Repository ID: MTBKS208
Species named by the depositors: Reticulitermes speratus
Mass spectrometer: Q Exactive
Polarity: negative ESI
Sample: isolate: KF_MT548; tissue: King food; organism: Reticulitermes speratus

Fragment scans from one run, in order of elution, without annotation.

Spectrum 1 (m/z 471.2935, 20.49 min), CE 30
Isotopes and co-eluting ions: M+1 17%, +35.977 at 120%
MZ | Int.
104.9356 | 6
136.8463 | 5
383.3114 | 15
424.2972 | 9
425.2927 | 9
427.3019 | 21
471.2930 | 100

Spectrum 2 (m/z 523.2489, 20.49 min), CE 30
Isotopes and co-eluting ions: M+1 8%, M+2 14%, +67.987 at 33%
MZ | Int.
84.0636 | 9
128.9586 | 12
138.1269 | 9
145.1710 | 10
149.0385 | 11
222.8568 | 10
355.3236 | 100
356.3271 | 23
411.2594 | 15

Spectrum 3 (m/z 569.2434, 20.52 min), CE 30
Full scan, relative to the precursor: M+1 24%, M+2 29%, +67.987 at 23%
MZ | Int.
411.2581 | 100
412.2611 | 22
425.2359 | 24
425.7812 | 16
439.2749 | 46
455.2489 | 80

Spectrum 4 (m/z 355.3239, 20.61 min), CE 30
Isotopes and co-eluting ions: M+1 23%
MZ | Int.
61.9872 | 2
94.9763 | 2
116.8969 | 1
118.8545 | 1
158.1609 | 1
240.9241 | 2
309.3172 | 2
355.3236 | 100

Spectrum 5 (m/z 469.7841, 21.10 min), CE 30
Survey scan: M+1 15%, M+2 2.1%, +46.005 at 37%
MZ | Int.
52.1232 | 17
65.1677 | 16
69.0373 | 17
82.1656 | 18
91.5747 | 100
92.5720 | 19
235.3411 | 21
382.0261 | 22

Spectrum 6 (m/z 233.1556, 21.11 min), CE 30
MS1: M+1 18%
MZ | Int.
72.0574 | 1
100.9248 | 3
101.9237 | 3
103.9190 | 1
116.9197 | 3
219.9242 | 1
233.1553 | 100

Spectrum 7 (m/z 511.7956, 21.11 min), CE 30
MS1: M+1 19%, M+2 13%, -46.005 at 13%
MZ | Int.
52.0298 | 48
146.9377 | 97
190.9287 | 100
211.2486 | 74
403.1041 | 57
468.7226 | 70

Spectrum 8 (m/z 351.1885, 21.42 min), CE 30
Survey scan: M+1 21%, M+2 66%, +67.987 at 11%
MZ | Int.
56.9816 | 51
59.9285 | 48
112.9847 | 100
146.9377 | 66

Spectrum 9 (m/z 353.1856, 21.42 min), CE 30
MZ | Int.
87.9241 | 6
88.9322 | 3
102.9478 | 50
103.9194 | 20
104.9274 | 4
109.9391 | 2
115.9200 | 4
118.9428 | 14
123.9450 | 3
146.9380 | 100
147.9400 | 4
162.9330 | 7
174.8783 | 11
183.9139 | 4
190.9284 | 29
193.8608 | 11
199.1337 | 2
210.8640 | 5
212.8794 | 12
212.8964 | 2
218.8695 | 18
236.8801 | 24
262.8597 | 6
278.9242 | 2
280.8692 | 12

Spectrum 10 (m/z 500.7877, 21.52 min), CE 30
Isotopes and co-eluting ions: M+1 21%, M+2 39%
MZ | Int.
68.9401 | 76
163.8242 | 90
227.0973 | 93
241.9513 | 100
448.2627 | 93

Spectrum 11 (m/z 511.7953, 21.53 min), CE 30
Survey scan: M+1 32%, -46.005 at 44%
MZ | Int.
68.0446 | 63
93.0963 | 58
146.9384 | 100
155.8275 | 65
190.9292 | 81
242.8789 | 55
264.2253 | 61
386.9967 | 64

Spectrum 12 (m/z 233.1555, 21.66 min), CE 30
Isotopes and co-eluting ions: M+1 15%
MZ | Int.
52.0637 | 1
85.9290 | 1
96.9587 | 1
100.9250 | 1
101.9235 | 4
115.9199 | 2
116.9203 | 2
132.8994 | 1
160.9106 | 1
214.8864 | 1
216.2585 | 1
233.1553 | 100

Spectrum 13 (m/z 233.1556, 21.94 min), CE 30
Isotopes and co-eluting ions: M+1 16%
MZ | Int.
85.9289 | 1
96.9591 | 1
100.9519 | 2
101.9236 | 4
103.9191 | 1
116.9201 | 2
136.9319 | 1
166.8341 | 1
233.1553 | 100

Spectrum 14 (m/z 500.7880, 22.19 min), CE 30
MZ | Int.
100.0199 | 43
112.9848 | 100
133.1383 | 38
256.9473 | 49
266.0211 | 50
442.3254 | 50

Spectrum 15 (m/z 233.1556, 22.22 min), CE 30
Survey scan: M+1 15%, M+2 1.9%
MZ | Int.
56.8955 | 1
65.0468 | 1
85.9288 | 1
100.9244 | 1
101.9237 | 2
103.9192 | 2
116.9199 | 2
188.9432 | 1
233.1552 | 100

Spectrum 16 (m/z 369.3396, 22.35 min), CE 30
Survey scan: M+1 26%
MZ | Int.
53.9075 | 2
121.9827 | 3
136.0605 | 3
166.9090 | 3
183.9130 | 10
239.9033 | 3
257.9150 | 5
301.1287 | 3
369.3395 | 100

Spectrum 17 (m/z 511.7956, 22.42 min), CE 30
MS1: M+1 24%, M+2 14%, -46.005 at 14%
MZ | Int.
69.0090 | 39
97.0658 | 40
146.9375 | 100
152.1142 | 43
190.9289 | 57
196.2525 | 49
251.7585 | 43
395.6719 | 49

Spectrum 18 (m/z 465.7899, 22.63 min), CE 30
MZ | Int.
82.0933 | 52
168.9883 | 57
174.9553 | 100
199.0690 | 68
374.2517 | 73

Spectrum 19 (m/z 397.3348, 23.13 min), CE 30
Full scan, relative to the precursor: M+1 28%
MZ | Int.
61.0487 | 4
89.9666 | 3
97.9863 | 3
130.9917 | 6
144.9916 | 10
335.3343 | 58
336.3347 | 11
379.3247 | 31
380.3274 | 5
397.3343 | 100

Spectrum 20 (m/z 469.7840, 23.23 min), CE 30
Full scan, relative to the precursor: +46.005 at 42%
MZ | Int.
55.0865 | 23
59.2614 | 20
69.5867 | 20
72.5156 | 19
80.1856 | 23
81.4129 | 24
87.6306 | 19
87.6815 | 23
91.5769 | 100
109.6594 | 27
116.7858 | 23
141.3229 | 29
369.4047 | 26
372.1314 | 25

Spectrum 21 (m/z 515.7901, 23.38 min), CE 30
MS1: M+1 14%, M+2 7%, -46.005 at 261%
MZ | Int.
52.4488 | 35
55.1346 | 35
58.5983 | 35
87.8270 | 46
91.5774 | 84
112.9846 | 100
124.6997 | 47
168.6951 | 47
471.1342 | 47

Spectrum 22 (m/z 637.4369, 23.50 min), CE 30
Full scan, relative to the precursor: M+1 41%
MZ | Int.
131.9907 | 75
191.0721 | 73
212.0028 | 89
343.6519 | 79
468.3977 | 100

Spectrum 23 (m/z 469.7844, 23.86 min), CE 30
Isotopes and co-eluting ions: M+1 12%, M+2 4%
MZ | Int.
51.1881 | 19
53.2300 | 21
61.8568 | 23
79.4339 | 23
90.6691 | 22
91.5770 | 100
114.7914 | 25
115.9969 | 26
117.8820 | 22
136.6129 | 25
157.6326 | 23

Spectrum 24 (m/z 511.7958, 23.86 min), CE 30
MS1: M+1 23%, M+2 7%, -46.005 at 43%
MZ | Int.
60.2536 | 17
69.7231 | 18
87.8675 | 19
91.5765 | 100
146.9385 | 39
228.3945 | 22

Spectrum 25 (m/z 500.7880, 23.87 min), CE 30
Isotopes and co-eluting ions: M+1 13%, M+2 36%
MZ | Int.
81.9952 | 69
85.9248 | 64
215.0394 | 80
246.9291 | 100

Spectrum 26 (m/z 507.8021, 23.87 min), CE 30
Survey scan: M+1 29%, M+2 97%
MZ | Int.
54.8522 | 18
56.3818 | 18
61.8163 | 19
74.6561 | 20
75.1435 | 20
76.3521 | 21
82.8759 | 23
91.5768 | 100
100.7356 | 20
190.9269 | 25
257.4766 | 24

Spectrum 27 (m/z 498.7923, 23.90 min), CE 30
MZ | Int.
64.4514 | 43
71.7637 | 32
72.5500 | 42
74.8046 | 36
84.8064 | 38
91.2426 | 40
91.5721 | 97
91.5778 | 100
96.6968 | 36
119.9808 | 36
195.7449 | 39
394.4882 | 42

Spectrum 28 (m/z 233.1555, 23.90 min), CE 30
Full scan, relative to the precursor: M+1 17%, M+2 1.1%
MZ | Int.
72.8788 | 1
94.9874 | 1
100.9249 | 2
101.9239 | 2
115.9198 | 1
116.9198 | 3
144.9431 | 2
193.8187 | 1
195.1384 | 1
233.1553 | 100

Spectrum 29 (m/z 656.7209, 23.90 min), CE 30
MZ | Int.
63.0381 | 74
68.0510 | 82
137.0316 | 82
146.9376 | 95
179.9925 | 91
222.8056 | 95
483.9570 | 97
490.7747 | 97
526.9817 | 100
554.1316 | 100

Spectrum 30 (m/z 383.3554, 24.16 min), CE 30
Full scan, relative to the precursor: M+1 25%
MZ | Int.
76.0848 | 1
102.1234 | 1
115.9204 | 1
163.1897 | 1
183.9127 | 1
187.9413 | 1
231.9323 | 1
337.3507 | 3
383.3551 | 100

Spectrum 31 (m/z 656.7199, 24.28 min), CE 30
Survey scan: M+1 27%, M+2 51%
MZ | Int.
50.9079 | 73
52.0070 | 73
106.0040 | 87
608.4872 | 100

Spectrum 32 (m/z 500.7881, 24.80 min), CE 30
MZ | Int.
59.2427 | 21
91.5738 | 100
100.9724 | 23
112.9847 | 72
148.5269 | 22
164.5012 | 28
184.4657 | 23
184.6205 | 23
195.5865 | 24

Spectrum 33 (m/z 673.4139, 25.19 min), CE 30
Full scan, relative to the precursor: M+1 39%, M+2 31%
MZ | Int.
68.8820 | 63
91.8955 | 70
373.4144 | 96
460.5118 | 100
474.5352 | 93

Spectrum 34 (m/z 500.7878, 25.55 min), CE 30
MZ | Int.
50.1819 | 21
50.8222 | 18
55.6305 | 17
76.5447 | 19
91.5758 | 100
102.6740 | 20
111.4764 | 18
112.9848 | 53
154.0134 | 24
199.2352 | 21

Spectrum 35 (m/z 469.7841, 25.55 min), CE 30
MZ | Int.
54.0569 | 62
65.9002 | 67
66.0625 | 77
302.1335 | 88
351.7188 | 92
437.0883 | 100

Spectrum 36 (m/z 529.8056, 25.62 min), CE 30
MZ | Int.
142.1593 | 88
267.2040 | 96
345.3308 | 91
382.6842 | 100
383.2987 | 93

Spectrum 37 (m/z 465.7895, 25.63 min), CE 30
MZ | Int.
106.9931 | 80
174.9567 | 91
191.9468 | 81
199.1978 | 89
334.2771 | 83
353.7837 | 86
384.7806 | 100
393.9402 | 84
402.3323 | 78

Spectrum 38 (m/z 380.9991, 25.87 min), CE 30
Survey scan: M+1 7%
MZ | Int.
61.9871 | 52
128.9587 | 100
129.9757 | 37
148.8931 | 34
180.9888 | 45
283.2141 | 38
297.1533 | 44
297.2446 | 53
318.1417 | 35
358.2180 | 34

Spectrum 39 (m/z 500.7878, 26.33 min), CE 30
MZ | Int.
50.6058 | 29
57.3809 | 31
59.3026 | 26
76.1166 | 30
91.5719 | 48
91.5779 | 98
112.9849 | 100
154.5614 | 33
163.1358 | 37
380.2404 | 36

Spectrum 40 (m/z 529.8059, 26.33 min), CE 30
MZ | Int.
57.4865 | 57
69.5964 | 61
75.1776 | 59
84.1988 | 60
91.5775 | 100
123.2619 | 72
174.9554 | 82
176.2766 | 75
368.4211 | 76
397.2253 | 81

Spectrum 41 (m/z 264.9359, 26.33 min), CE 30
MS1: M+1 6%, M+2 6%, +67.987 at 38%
MZ | Int.
63.9653 | 4
96.9593 | 11
112.9847 | 100
152.8947 | 7
198.1146 | 5
219.8460 | 5
238.9178 | 6

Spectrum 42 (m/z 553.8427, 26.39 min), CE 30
MZ | Int.
50.0790 | 62
198.2120 | 81
311.3120 | 85
328.9104 | 100
457.1681 | 87
462.1700 | 84

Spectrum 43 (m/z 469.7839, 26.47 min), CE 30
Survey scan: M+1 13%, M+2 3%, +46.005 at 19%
MZ | Int.
104.0177 | 80
139.0436 | 90
273.1499 | 86
289.8678 | 100
299.3346 | 84

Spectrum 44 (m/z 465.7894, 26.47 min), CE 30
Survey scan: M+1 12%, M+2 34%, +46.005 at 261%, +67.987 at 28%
MZ | Int.
57.4651 | 19
66.1623 | 21
83.4507 | 23
91.5750 | 100
160.3657 | 22
172.6146 | 24
254.0662 | 26

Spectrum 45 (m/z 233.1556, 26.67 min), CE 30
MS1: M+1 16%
MZ | Int.
50.0253 | 1
61.9596 | 1
83.1118 | 1
99.9244 | 2
100.9250 | 2
101.9240 | 3
116.9200 | 2
144.9428 | 1
145.9233 | 1
148.9504 | 1
233.1553 | 100

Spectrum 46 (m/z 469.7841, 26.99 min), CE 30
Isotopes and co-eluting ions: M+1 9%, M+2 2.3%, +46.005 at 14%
MZ | Int.
52.0597 | 74
58.9505 | 96
179.9867 | 85
187.1414 | 100
268.2392 | 98
396.3965 | 95

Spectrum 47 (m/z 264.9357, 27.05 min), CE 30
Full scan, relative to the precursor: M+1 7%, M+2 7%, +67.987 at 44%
MZ | Int.
57.0174 | 3
96.9591 | 7
112.9847 | 100
152.8938 | 5
229.7628 | 5

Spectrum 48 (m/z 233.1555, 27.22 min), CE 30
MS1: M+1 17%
MZ | Int.
96.9589 | 1
101.9234 | 3
103.9189 | 1
115.9193 | 1
116.9205 | 1
122.9564 | 1
126.0997 | 1
144.9420 | 1
144.9598 | 1
233.1552 | 100

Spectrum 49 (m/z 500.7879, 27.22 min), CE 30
MZ | Int.
50.8645 | 19
55.1733 | 22
57.4435 | 21
70.1663 | 21
91.5736 | 100
112.9845 | 63
158.2590 | 23
200.8259 | 26
282.5989 | 29
466.0535 | 30

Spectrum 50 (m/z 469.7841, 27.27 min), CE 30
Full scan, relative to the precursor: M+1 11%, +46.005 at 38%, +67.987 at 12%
MZ | Int.
66.9249 | 78
79.0251 | 82
112.9841 | 100
170.2008 | 79

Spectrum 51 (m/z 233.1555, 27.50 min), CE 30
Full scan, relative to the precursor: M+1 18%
MZ | Int.
96.9586 | 1
100.9246 | 1
101.9237 | 3
151.9383 | 1
220.0475 | 1
220.0691 | 1
233.1553 | 100
